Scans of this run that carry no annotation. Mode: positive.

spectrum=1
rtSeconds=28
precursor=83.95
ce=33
Product m/z   abundance
      83.84         100

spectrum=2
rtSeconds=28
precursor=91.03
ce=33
Product m/z   abundance
      90.94         100
      72.82          13
      73.87           5

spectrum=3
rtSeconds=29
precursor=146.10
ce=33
Product m/z   abundance
     129.05         100
      71.98          44
      75.00          24
     112.04          13
     146.04           5
      57.84           3
     126.98           3

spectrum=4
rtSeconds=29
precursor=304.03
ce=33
Product m/z   abundance
     286.86         100
     199.20          18
     285.43           3

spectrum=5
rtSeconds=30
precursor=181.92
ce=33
Product m/z   abundance
     134.05         100
     132.97          49
     135.09          41
     163.89          24
     162.97           6
     135.98           4
     165.02           4
     161.96           3
     148.76           3

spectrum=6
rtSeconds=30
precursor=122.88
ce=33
Product m/z   abundance
     104.83         100
     122.97          45

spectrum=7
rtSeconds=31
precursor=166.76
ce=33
Product m/z   abundance
     148.81         100
     134.88          10
     166.75           5
     120.99           5
     139.07           2

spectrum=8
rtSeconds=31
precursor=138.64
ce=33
Product m/z   abundance
     120.91         100
     138.88          68
      92.89          54
     119.95          28
     110.95          17
      68.96          12
     129.48          11
      97.01          11
     109.85          10
      94.98           9
      94.14           9
      83.07           8
     108.62           5
      80.92           4
     127.06           4
     121.99           3
      81.86           3
     100.93           3

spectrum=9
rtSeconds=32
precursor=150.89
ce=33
Product m/z   abundance
     132.70         100
     150.85           8
     123.00           3

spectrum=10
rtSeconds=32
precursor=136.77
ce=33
Product m/z   abundance
     136.92         100
     117.87          57
      92.99          25
     108.84          16
     118.79          15
      88.94          12
      89.95          12
     107.95          10
      90.86           7
      94.99           6
     115.83           5
     100.02           3
     106.95           3

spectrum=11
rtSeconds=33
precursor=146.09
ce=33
Product m/z   abundance
     129.07         100
      72.02          43
      75.03          22
     112.03          14
     146.01           4
      57.85           3

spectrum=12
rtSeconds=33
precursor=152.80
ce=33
Product m/z   abundance
     133.78         100
     134.91          54
     123.90          11
     152.98           9
     124.93           5
     135.94           3
     107.91           3
     143.61           3
     109.04           3

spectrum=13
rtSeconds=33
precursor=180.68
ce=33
Product m/z   abundance
     134.07         100
     133.05          58
     134.98          38
     161.98          24
     147.79          17
     163.08          15
     152.93           6
     131.98           5
     165.72           4
     161.28           3
     148.92           3
     151.87           3
     147.05           2

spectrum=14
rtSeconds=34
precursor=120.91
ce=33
Product m/z   abundance
     102.69         100
     120.95           5

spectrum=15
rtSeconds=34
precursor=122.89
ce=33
Product m/z   abundance
     104.92         100
     122.96           6
     104.12           4

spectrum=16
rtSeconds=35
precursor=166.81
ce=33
Product m/z   abundance
     148.81         100
     134.89           8
     166.84           5
     121.07           2

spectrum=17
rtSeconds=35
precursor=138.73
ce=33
Product m/z   abundance
     120.93         100
      92.90          73
     119.78          26
     129.54          12
      94.90          11
     110.83           9
      82.85           7
     109.87           6
     128.62           5
      56.88           4
      68.95           4
     126.94           3
      96.96           2
      80.98           2

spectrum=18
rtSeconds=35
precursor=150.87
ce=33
Product m/z   abundance
     132.84         100
     150.92           6
     122.93           2

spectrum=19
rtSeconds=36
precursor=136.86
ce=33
Product m/z   abundance
     136.90         100
     117.95          65
     118.84          64
      93.02          42
     108.97          20
      88.78          13
     100.04           9
      94.94           6
      90.91           6
      89.81           5
     107.95           4
     103.93           4
     102.91           3
     119.89           3
     117.02           3
      80.88           3
     101.02           2
     109.99           2

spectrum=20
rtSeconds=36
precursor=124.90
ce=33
Product m/z   abundance
     124.90         100
     106.80          32
     105.78           7

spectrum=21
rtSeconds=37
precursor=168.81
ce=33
Product m/z   abundance
     122.74         100

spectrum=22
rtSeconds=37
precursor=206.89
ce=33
Product m/z   abundance
     122.93         100

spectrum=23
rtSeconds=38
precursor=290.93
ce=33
Product m/z   abundance
     206.95         100

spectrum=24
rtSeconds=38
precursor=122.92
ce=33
Product m/z   abundance
     122.78         100

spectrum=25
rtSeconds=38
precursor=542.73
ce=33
Product m/z   abundance
     458.60         100
     290.97          18
     374.69           7

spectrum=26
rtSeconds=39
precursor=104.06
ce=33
Product m/z   abundance
     104.01         100

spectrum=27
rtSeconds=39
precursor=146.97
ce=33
Product m/z   abundance
     129.86         100

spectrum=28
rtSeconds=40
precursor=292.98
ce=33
Product m/z   abundance
     147.01         100
     129.97           7

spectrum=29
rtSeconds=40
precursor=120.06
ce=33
Product m/z   abundance
     101.93         100
      73.94          84
     119.90          46

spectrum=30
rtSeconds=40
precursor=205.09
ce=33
Product m/z   abundance
     187.01         100
     170.11          33
     186.02          10
     169.13           8
     188.00           4

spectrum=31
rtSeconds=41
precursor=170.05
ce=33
Product m/z   abundance
     152.04         100
      77.94          79
      73.93          25
     141.03          23
     151.04          21
     122.97           8
     133.98           6
     153.02           5
     142.02           5
     102.02           4
      55.95           4
      78.92           3
     170.04           3
      88.92           3
     124.03           3

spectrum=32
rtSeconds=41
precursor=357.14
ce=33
Product m/z   abundance
     339.07         100
     338.13          27
     169.94           5
     340.14           2

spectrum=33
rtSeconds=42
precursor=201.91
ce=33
Product m/z   abundance
     183.06         100
     183.98          68
     185.02          25
     174.10          23
     169.97          16
     159.11          16
     156.02          14
     144.95          14
     169.02          14
     175.06          13
     155.05          13
     114.08          13
     141.18           9
     143.66           8
      98.97           7
     173.00           7
     158.03           6
     186.09           6

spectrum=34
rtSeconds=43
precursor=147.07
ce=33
Product m/z   abundance
     129.91         100

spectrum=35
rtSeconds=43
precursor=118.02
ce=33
Product m/z   abundance
     117.99         100
      99.92          61
      86.87          10
     100.82           6

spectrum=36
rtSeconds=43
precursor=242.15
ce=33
Product m/z   abundance
      79.85         100

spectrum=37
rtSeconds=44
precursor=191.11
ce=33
Product m/z   abundance
     173.06         100
     174.12          30
      61.85          21

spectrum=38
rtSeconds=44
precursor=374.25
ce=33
Product m/z   abundance
     339.21         100
     338.24          31
     170.04          10
     356.80           8
     355.85           2

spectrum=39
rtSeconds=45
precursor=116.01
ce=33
Product m/z   abundance
     115.99         100
      69.85          32

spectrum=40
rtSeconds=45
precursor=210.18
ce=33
Product m/z   abundance
     193.09         100

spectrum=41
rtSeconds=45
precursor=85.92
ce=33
Product m/z   abundance
      85.95         100

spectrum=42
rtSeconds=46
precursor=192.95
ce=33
Product m/z   abundance
     146.97         100
     156.90          90
     175.03          15
     174.11           9
     164.92           6
     164.29           4
     139.01           4
     129.05           4

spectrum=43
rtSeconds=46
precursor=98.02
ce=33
Product m/z   abundance
      97.88         100

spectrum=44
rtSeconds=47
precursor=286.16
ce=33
Product m/z   abundance
     123.96         100
     251.12           6
     268.87           3

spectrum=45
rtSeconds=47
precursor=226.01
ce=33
Product m/z   abundance
     123.91         100
     102.81          20
     125.03           5
     193.06           2
     206.89           2

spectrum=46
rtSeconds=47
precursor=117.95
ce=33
Product m/z   abundance
     100.90         100
     117.98          70
      99.94          15

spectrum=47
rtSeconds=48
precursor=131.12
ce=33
Product m/z   abundance
     114.01         100
     131.00          15
     113.06           3

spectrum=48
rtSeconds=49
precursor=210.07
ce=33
Product m/z   abundance
     193.05         100
     177.94           4
     133.96           2

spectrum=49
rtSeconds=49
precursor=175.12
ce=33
Product m/z   abundance
     111.93         100
     128.87          75
     156.92          28
     128.19          27
      83.98           3
     114.92           3
     158.00           3
      69.92           3
     139.30           2
     116.10           2

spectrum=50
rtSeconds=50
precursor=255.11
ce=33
Product m/z   abundance
     123.00         100

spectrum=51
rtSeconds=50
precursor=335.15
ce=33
Product m/z   abundance
     122.97         100

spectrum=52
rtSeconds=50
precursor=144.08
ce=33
Product m/z   abundance
      83.92         100
     143.93          32
     124.90           7
     125.93           3
     127.08           3
      84.92           2

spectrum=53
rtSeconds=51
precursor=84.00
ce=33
Product m/z   abundance
      83.82         100

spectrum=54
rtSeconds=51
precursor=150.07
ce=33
Product m/z   abundance
     150.04         100
     123.00           9
     131.95           8
     131.02           4
     133.05           2
     122.05           2
     120.92           1
     103.04           1
     107.05           1

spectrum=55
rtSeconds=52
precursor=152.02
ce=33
Product m/z   abundance
     134.94         100
     122.98          32
     132.95           8
     124.01           8
     134.00           6
     152.05           4

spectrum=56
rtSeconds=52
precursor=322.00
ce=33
Product m/z   abundance
     277.90         100

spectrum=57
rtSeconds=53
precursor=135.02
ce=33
Product m/z   abundance
      88.95         100
     135.01          47
     106.63          43
     115.89          15
     116.92          14
      88.08          11

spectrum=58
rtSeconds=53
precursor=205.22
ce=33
Product m/z   abundance
     187.12         100
     170.00          23
     186.23          23
     169.01           5
     187.94           5
     149.05           3
      71.98           2
     184.34           2

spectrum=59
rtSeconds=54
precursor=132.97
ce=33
Product m/z   abundance
      86.95         100
     133.06          98
     113.84          54
     114.80          31
      86.05          28
     101.06          23
      73.01          11
     103.98          10
     104.92           8
     115.95           6
      87.97           4
      73.95           4
     100.11           3
      96.86           3
      75.72           3
      74.85           3
      72.23           2
      88.97           2

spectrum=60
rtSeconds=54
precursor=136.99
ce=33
Product m/z   abundance
     135.99         100
     136.99          11

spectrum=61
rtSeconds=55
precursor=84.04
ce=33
Product m/z   abundance
      83.88         100

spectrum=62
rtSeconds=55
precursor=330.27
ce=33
Product m/z   abundance
     295.09         100
     258.95          24
     312.92          10
     276.85           6
     312.23           4
     240.79           4
     163.07           2
     198.09           2

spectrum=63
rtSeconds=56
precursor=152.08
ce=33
Product m/z   abundance
     151.95         100
     135.04          22
     123.03           8
     134.38           6
     109.93           4
     108.95           2
     135.99           2
     124.01           1
     133.02           1
      89.04           1

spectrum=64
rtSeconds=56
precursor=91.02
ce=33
Product m/z   abundance
      90.81         100
      72.89           8
      61.89           3
      74.03           3

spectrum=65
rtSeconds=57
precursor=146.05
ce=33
Product m/z   abundance
     146.04         100
     128.00          69
      86.80          48
     103.97          44
     128.90          34
      85.86          13
      59.94           7
     126.95           6
     129.98           2

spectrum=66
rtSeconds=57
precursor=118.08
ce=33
Product m/z   abundance
      71.87         100
     118.01          26

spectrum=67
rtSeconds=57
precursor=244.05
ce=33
Product m/z   abundance
     111.87         100

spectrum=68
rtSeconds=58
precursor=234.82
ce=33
Product m/z   abundance
     118.10         100
     189.84          20
     217.05          18
     188.94           5
     234.96           4
      71.99           4
     207.13           4
     179.20           4
     216.05           4
     188.20           3
     206.13           2

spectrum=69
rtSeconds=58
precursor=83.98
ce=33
Product m/z   abundance
      84.03         100

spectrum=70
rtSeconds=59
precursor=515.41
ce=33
Product m/z   abundance
     341.30         100
     458.34          33
     432.31          23
     469.38          23
     342.22          21
     497.40          21
     284.12          14
     472.31          10
     258.23           7
     297.35           7
     459.49           7
     498.42           6
     470.35           5
     433.31           5
     298.29           4
     484.35           3
     310.20           3
     473.32           3

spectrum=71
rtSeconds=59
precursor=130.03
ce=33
Product m/z   abundance
     130.05         100
     111.89          91
      84.89          14
     111.05           3

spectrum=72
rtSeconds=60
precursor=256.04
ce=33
Product m/z   abundance
     123.87         100

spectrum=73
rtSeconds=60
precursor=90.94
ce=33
Product m/z   abundance
      90.85         100
      72.82           7
      61.92           3
      73.90           2

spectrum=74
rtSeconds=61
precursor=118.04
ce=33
Product m/z   abundance
      71.90         100
     117.91          79
      99.90           4
      98.95           2

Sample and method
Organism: Nicotiana tabacum
Material: leaf
Method: LC-MS positive ion mode, Thermo LTQ
Strain: White Burley
Data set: M-CMV infected Nicotiana tabacum
